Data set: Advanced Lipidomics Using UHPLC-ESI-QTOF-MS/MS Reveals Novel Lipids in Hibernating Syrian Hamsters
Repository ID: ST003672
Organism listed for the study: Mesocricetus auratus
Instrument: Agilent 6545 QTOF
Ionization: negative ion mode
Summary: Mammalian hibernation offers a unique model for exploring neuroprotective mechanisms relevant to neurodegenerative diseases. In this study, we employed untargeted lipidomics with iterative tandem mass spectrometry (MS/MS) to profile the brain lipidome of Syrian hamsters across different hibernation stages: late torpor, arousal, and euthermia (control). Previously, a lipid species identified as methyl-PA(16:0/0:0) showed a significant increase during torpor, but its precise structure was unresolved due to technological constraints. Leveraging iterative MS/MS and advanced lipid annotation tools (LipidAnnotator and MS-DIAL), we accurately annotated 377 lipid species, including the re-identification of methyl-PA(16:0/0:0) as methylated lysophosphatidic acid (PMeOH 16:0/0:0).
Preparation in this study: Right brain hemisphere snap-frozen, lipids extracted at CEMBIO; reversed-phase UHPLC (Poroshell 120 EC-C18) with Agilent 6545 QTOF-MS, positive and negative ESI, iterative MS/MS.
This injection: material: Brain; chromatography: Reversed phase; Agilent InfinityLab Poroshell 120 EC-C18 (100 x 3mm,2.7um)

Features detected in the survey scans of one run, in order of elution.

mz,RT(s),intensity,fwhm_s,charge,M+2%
221.154,63,1.7e3,6,1,-
179.056,63,8.0e2,6,-,-
285.206,64,2.7e3,8,-,-
131.082,64,6.5e2,19,-,-
161.006,64,6.4e2,8,-,-
401.249,65,6.2e2,2,-,-
271.227,65,1.5e3,5,-,-
358.247,65,6.5e2,3,-,-
375.216,65,9.1e2,4,-,-
253.082,66,7.1e2,3,-,-
477.284,66,6.6e2,5,-,-
481.257,66,8.0e2,7,-,-
375.236,66,6.6e2,5,-,-
292.200,67,7.7e2,3,-,-
183.138,67,6.2e2,3,-,-
331.248,67,8.0e2,2,-,-
287.221,68,7.8e2,3,-,-
316.257,68,6.2e2,11,-,-
194.082,68,6.2e2,5,-,-
465.262,68,1.2e3,5,1,-
463.247,68,6.9e2,6,-,-
298.931,69,6.5e2,24,-,-
229.180,69,6.8e2,4,-,-
279.196,69,9.8e2,6,-,-
289.086,70,1.2e3,3,-,-
331.191,70,9.0e2,4,-,-
329.176,70,7.2e2,7,-,-
337.238,71,3.0e3,8,-,-
1035.992,71,6.8e2,32,-,-
317.211,71,1.6e3,3,-,-
512.352,71,6.0e2,35,-,-
463.304,72,7.8e2,6,-,-
365.269,72,5.9e2,4,-,-
485.311,73,7.7e2,9,-,-
537.343,73,6.9e2,54,-,-
226.163,73,6.4e2,7,-,-
461.290,73,6.5e2,9,-,-
494.288,74,3.9e3,5,1,-
510.283,74,3.7e3,5,1,-
465.309,74,6.4e2,16,-,-
